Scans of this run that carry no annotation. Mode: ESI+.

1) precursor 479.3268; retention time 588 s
98.9852:305,116.9969:31,124.9325:37,267.1303:29,267.1698:68,270.1819:21,312.1396:56,330.1561:21,410.2170:37,433.1995:35,435.1866:33,435.3739:47,436.2939:32,436.3633:37,437.1698:24,440.7354:21,458.4047:27,459.2744:35,476.4034:37,477.5239:35,477.5654:46,479.3250:1000

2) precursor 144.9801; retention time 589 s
121.9666:1000,131.9588:202,144.9827:403

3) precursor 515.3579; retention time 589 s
87.0434:71,89.0599:63,110.0592:49,192.0541:55,206.0714:41,225.1056:65,231.0947:34,231.1132:49,283.2619:37,300.7126:47,329.2842:41,345.1161:53,353.2238:51,373.2260:35,377.1897:49,429.3039:35,430.9937:43,457.3261:55,470.3564:37,488.3307:59,497.2007:71,508.5898:32,512.3533:55,512.4665:35,512.4915:53,513.3385:57,513.3755:32,513.5048:43,515.3538:1000

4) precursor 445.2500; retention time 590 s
107.9633:122,117.0892:186,125.0927:151,155.0703:145,263.1975:110,269.1139:105,281.2989:163,341.1869:169,357.1831:198,385.3582:128,399.2273:546,403.0262:151,443.1511:192,443.2498:128,443.3028:1000,443.3346:796

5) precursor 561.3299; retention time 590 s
139.0726:37,158.9657:74,177.1591:40,223.7743:55,226.1242:41,255.2304:35,266.2848:74,282.2800:64,310.3050:31,323.0611:40,325.1639:32,327.3385:38,390.3420:46,411.3085:43,457.2731:40,464.5337:49,469.3130:40,475.8156:34,495.2975:37,514.2896:38,515.3152:172,516.3190:98,519.2349:35,525.4547:35,540.5312:41,542.4073:61,549.4025:51,553.3640:34,558.4156:37,558.4467:34,559.2579:34,559.3797:1000,559.4412:63,559.5222:213

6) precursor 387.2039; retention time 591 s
116.9921:142,149.0413:156,214.1410:142,298.2962:94,330.9750:118,338.3467:104,339.1791:113,341.1937:165,343.1933:99,371.2238:118,385.2585:1000

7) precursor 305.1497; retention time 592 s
113.0558:625,199.1427:812,264.0553:1000,266.0765:593,269.2074:969,303.1035:656,303.1533:656

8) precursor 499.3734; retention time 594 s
85.1008:25,87.0474:32,101.0977:33,133.0231:514,152.1111:33,203.1284:69,243.1707:22,261.1785:45,264.2699:69,266.9331:26,377.2533:33,411.3244:38,437.2067:22,443.3222:26,457.2813:49,457.3360:43,457.3866:31,457.4896:31,458.3630:28,459.2972:22,485.2936:32,496.8301:25,497.2267:25,497.3759:20,499.3756:1000

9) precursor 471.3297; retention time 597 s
294.1410:38,337.2345:55,352.2574:53,402.0434:53,409.9848:42,425.2210:66,427.3343:35,430.0995:79,450.9920:62,467.2894:40,471.3305:1000

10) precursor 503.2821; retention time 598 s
102.0561:36,121.0623:34,160.1505:27,168.0757:27,173.0100:30,264.2617:24,330.9677:34,341.1920:27,349.3662:37,399.2047:24,399.2415:27,439.3474:37,440.3416:34,457.2854:168,460.8571:27,461.0261:33,471.3145:28,486.3503:31,500.3750:109,501.2758:33,501.3427:121,501.3866:111,503.2832:1000

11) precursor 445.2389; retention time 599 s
107.9695:117,138.1004:57,189.9355:43,249.1802:40,267.1789:40,327.2085:37,341.1935:42,353.2192:35,353.3245:34,397.0634:42,399.1548:31,399.2268:127,400.2389:57,401.2522:45,408.2607:31,443.3310:221,443.3916:32,445.2409:1000

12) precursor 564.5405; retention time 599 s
111.1199:96,113.8522:113,146.1067:55,146.9097:71,162.1357:55,252.2673:307,264.2694:678,265.2695:272,266.2827:103,270.3149:63,279.2341:73,281.2918:111,282.2811:494,283.2820:58,284.2682:60,299.3065:78,309.2859:93,310.3069:277,311.3147:350,327.3325:149,394.9293:50,415.2231:50,469.3017:86,479.3307:63,499.3830:146,500.3761:113,528.5179:184,546.4721:106,546.5190:766,547.5240:123,549.3905:53,550.5595:53,561.3251:1000,561.5658:111,562.3228:517,562.4991:58

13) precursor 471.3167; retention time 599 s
99.0466:1000,121.0625:969,283.1675:625,309.1237:593,380.3212:906,400.9794:718,405.2180:656,409.1797:625,424.3416:625,430.9676:593,468.3158:812

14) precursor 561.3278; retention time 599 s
81.0707:46,99.0756:45,124.0872:126,192.1799:41,262.2488:41,264.2715:337,282.2802:110,310.3011:84,343.2249:46,457.2834:32,479.3253:34,494.4148:34,500.3798:58,515.3280:64,525.2841:35,536.3414:32,546.5096:114,547.5138:32,548.8110:70,556.4501:41,558.3621:55,559.3347:51,559.3844:1000,559.5139:118,559.5739:35,561.3301:586

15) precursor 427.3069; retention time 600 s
87.0538:41,90.9749:87,165.0896:117,172.0505:35,181.0871:54,190.9015:49,190.9700:50,233.1510:58,240.1520:52,241.0141:76,250.0059:47,379.6627:54,381.2830:56,383.2439:43,395.2088:37,412.2958:50,423.7181:43,425.2491:47,425.3441:39,425.4001:66,425.4165:70,425.4616:146,427.3042:1000

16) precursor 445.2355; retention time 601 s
82.9478:28,107.9647:47,184.0725:54,279.1388:86,324.9850:46,379.1692:29,399.0038:28,399.2338:120,401.2417:39,403.1960:49,426.9981:31,443.2683:133,443.3001:218,443.3479:138,445.2391:1000

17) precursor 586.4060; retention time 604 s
80.9463:145,99.0791:99,143.9890:72,183.1767:78,190.9781:96,199.0600:69,199.2029:69,200.9967:90,206.1448:78,243.9491:108,255.2772:75,283.1671:114,286.2885:78,288.9395:78,290.9716:84,304.9705:63,320.2374:69,380.9854:69,382.9998:69,455.9695:78,539.4111:102,544.0274:75,548.5317:63,577.8690:84,582.8819:247,583.2932:108,583.3989:135,583.5386:105,583.8868:63,583.9420:84,584.3505:93,584.3945:135,584.7253:81,584.8942:66,586.4020:1000

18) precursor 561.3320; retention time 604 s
80.9476:42,124.0826:82,124.9415:34,176.9819:37,233.0537:34,255.2351:42,282.2765:53,285.7464:45,299.1405:31,310.3127:31,312.3003:34,327.3330:48,355.1304:42,399.2389:32,457.2727:114,458.2845:37,501.4153:31,515.3217:56,517.3275:39,518.3082:34,546.5258:56,547.3241:34,559.3773:1000,559.4606:60,559.5077:382

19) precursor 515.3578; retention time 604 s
166.1728:44,181.9511:71,205.1054:50,215.7829:54,224.1255:46,228.1055:59,257.2743:56,284.2397:46,284.2657:59,293.0231:36,308.8111:48,313.1864:59,323.1454:44,349.1753:42,407.3050:100,413.9733:40,421.2466:65,433.0004:46,446.9822:50,469.3089:109,470.3087:88,512.4948:46,513.3384:71,513.3971:50,515.3517:1000

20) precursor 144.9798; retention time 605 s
116.9682:31,121.9655:1000,131.9637:133

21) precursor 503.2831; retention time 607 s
87.0545:38,140.9043:37,165.0912:48,227.0959:44,339.0884:51,357.2046:57,382.9903:42,387.3476:37,433.2732:38,437.1920:53,457.2916:119,475.3055:48,501.3350:137,501.3823:29,503.2828:1000

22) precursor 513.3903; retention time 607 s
74.9367:84,82.9439:68,89.0587:71,122.9356:62,133.0782:109,135.0796:109,148.0384:56,252.8743:62,253.0479:75,256.2661:93,270.2871:62,273.2397:81,298.8746:71,336.1868:121,411.3256:56,427.2641:109,442.9793:84,453.3682:65,469.3104:68,471.3481:78,475.0004:102,495.3867:56,510.3981:199,510.5568:93,511.3039:53,511.3664:75,513.3904:1000

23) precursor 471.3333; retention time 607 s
142.1670:49,302.9426:36,304.9817:68,345.2369:47,351.1818:47,382.3322:47,401.0131:72,425.3499:36,449.7961:68,469.3853:51,471.3275:1000

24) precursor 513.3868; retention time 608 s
85.0301:42,98.9799:39,122.9295:28,135.0866:44,147.0399:356,161.0817:39,165.1096:38,201.1251:47,216.9226:28,255.2347:42,256.2635:34,273.2397:42,281.2896:44,283.2346:36,283.2658:36,302.9808:29,312.1747:36,327.2059:28,343.6889:51,375.1902:33,411.3256:31,423.0618:75,451.0311:56,452.1362:34,465.3767:42,469.3151:64,471.3347:47,472.9619:29,489.8070:70,495.3885:26,496.3310:60,510.2658:29,510.4128:113,511.2502:47,511.4300:41,513.3893:1000

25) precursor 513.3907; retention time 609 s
89.0468:50,147.0394:53,149.0497:66,157.1195:60,159.0108:31,197.1362:43,204.0657:35,229.1012:45,256.2618:36,275.0475:33,283.1783:35,284.1852:48,347.1139:48,412.1340:30,417.0350:53,443.0424:40,453.1795:41,457.1361:61,465.3466:53,469.3064:40,469.9583:41,470.3334:41,471.3177:30,510.3798:26,510.9994:30,511.2413:63,511.3584:48,511.4330:33,513.3885:1000

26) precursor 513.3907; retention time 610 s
80.9497:61,133.0264:72,145.0905:130,147.0361:266,157.1234:61,169.0436:109,171.1375:102,177.1142:130,178.1168:133,195.2314:147,217.2024:58,244.1897:82,256.2547:160,273.1869:96,273.2128:92,304.9769:68,307.1499:75,331.1749:55,343.1199:75,343.2304:92,413.0138:92,465.3664:99,467.3697:55,496.4866:106,498.9877:75,510.4063:58,510.5840:65,511.3558:133,511.4130:123,513.3856:1000

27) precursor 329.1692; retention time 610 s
85.1028:507,89.0750:427,90.9758:480,92.9481:320,95.0825:453,124.0880:347,158.9651:1000,207.1220:467,212.1999:293,256.0991:227,272.2520:213,283.1386:400,283.1635:293,284.1550:227,293.2984:347,312.2875:333,327.1812:333

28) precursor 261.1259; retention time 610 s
118.0877:500,219.1025:1000,228.8819:437,228.8985:687

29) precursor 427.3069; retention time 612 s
85.1029:144,149.0926:94,162.9981:110,163.1099:69,185.8870:85,299.2233:78,381.2665:66,382.2148:88,425.2357:66,427.3086:1000

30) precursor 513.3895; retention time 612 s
80.9451:35,91.0770:29,131.0674:38,133.0233:215,134.0254:50,134.0874:51,147.0199:32,165.1334:57,176.0643:39,178.9997:39,231.1522:28,243.2981:32,256.2549:40,261.0811:40,283.1725:35,311.2968:61,369.1977:39,373.9615:35,393.0931:39,411.2732:28,445.2505:54,457.3369:46,467.0177:29,467.3540:29,483.3740:29,495.3788:32,496.3149:40,510.2336:31,510.3955:89,510.4443:36,511.2633:50,511.3706:74,511.4021:90,511.4673:29,511.4991:46,513.3896:1000

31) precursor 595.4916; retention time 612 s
95.0864:98,134.0863:47,159.8512:109,165.1691:41,195.1483:73,209.0962:62,243.1534:80,258.8857:60,266.9964:80,284.8160:52,285.0089:52,310.3266:132,311.3082:60,312.2884:73,314.3389:41,319.1418:67,419.8079:54,426.9683:65,532.4878:44,533.2256:75,538.3718:96,548.6078:57,554.9980:57,569.3285:47,577.5664:73,592.3885:60,592.9080:60,593.3182:117,593.4017:83,593.5148:57,593.9020:75,595.4887:1000

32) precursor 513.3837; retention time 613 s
85.1011:172,121.1038:106,133.0238:989,149.0455:200,171.1382:122,212.0032:100,228.2310:172,256.2688:522,258.2631:156,270.1343:117,283.2720:128,311.1628:122,328.3227:94,347.1283:128,425.3380:122,427.2659:94,446.9082:161,469.2766:139,469.3383:117,475.0504:111,489.8073:106,490.8042:156,510.2614:106,510.4236:367,511.1431:111,511.2675:161,511.3247:89,511.4116:106,513.3885:1000

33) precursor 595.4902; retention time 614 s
89.0598:123,215.1675:72,280.2668:67,283.2688:112,294.3113:40,311.3146:54,338.3383:40,355.3689:52,360.1031:58,376.9025:61,394.2177:70,413.2794:52,426.9895:47,452.3248:43,480.3360:63,486.2896:49,509.4060:108,514.0038:47,531.0037:49,534.3067:43,537.0005:65,541.3264:61,580.5219:58,581.4207:65,582.4254:47,590.8535:52,591.3238:43,592.5728:38,593.2001:58,593.3282:56,593.3761:74,593.4808:294,593.5928:43,595.4861:1000

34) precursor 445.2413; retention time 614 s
103.0378:32,177.1185:60,203.1841:49,205.1194:30,262.1382:27,308.3020:28,308.9852:64,341.1960:89,353.2280:27,365.3056:40,369.9026:72,375.0489:44,399.2282:75,400.2330:59,429.2738:45,440.8897:37,441.1797:42,442.2894:35,443.2961:228,443.3647:52,445.2438:1000

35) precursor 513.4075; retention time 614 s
83.0855:457,104.9916:358,132.9915:235,167.0106:321,226.2149:259,255.2322:296,256.2620:988,261.1716:395,273.8011:395,283.2683:1000,311.1711:284,412.2933:358,429.2401:346,460.9974:210,462.9410:235,467.3734:222,483.3946:272,510.3325:370,510.5062:296,511.2710:284,511.4154:679

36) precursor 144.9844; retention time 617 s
121.9669:1000,131.9613:221,144.9818:253

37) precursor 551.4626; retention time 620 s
80.9529:65,85.1017:76,124.9364:79,127.1452:59,287.1823:91,321.2040:59,360.8311:51,433.2194:45,480.2989:110,480.3304:136,480.8679:48,481.2582:82,514.0168:71,537.4328:45,548.4597:62,549.2929:76,551.4666:1000

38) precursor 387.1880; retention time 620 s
191.1466:133,207.0185:152,219.0668:97,254.9923:194,283.1592:133,284.1551:164,339.3737:127,342.1978:279,349.9131:176,371.2198:121,385.2203:236,385.2598:1000,385.2973:545

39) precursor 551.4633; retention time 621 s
105.0683:93,107.9475:64,107.9654:70,123.1204:93,162.9959:61,187.1451:73,221.1306:79,268.2969:82,268.9638:61,284.2791:61,371.0938:85,391.1529:93,397.8788:105,430.9255:50,480.3148:82,481.3340:61,482.3355:131,483.0114:96,512.9625:55,534.5211:50,535.7822:87,547.3708:76,548.3040:55,548.3519:70,548.5646:61,549.2482:96,549.3340:82,549.6138:50,551.4695:1000

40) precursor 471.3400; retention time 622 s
121.0999:607,152.1547:372,203.1264:353,222.9638:353,235.0907:333,241.1531:1000,249.0685:412,402.9554:451,423.3480:314,430.9790:765,469.2428:686,469.3079:686,469.3418:549,469.4147:333

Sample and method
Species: Homo sapiens
Instrument: maXis impact HD
Method: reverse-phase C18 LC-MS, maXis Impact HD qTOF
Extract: 90% ethanol-water
Material: stool (fecal swab)
Study: American Gut Phase 1 - Metabolomics
Keywords: human, stool, fecal, metabolome
MassIVE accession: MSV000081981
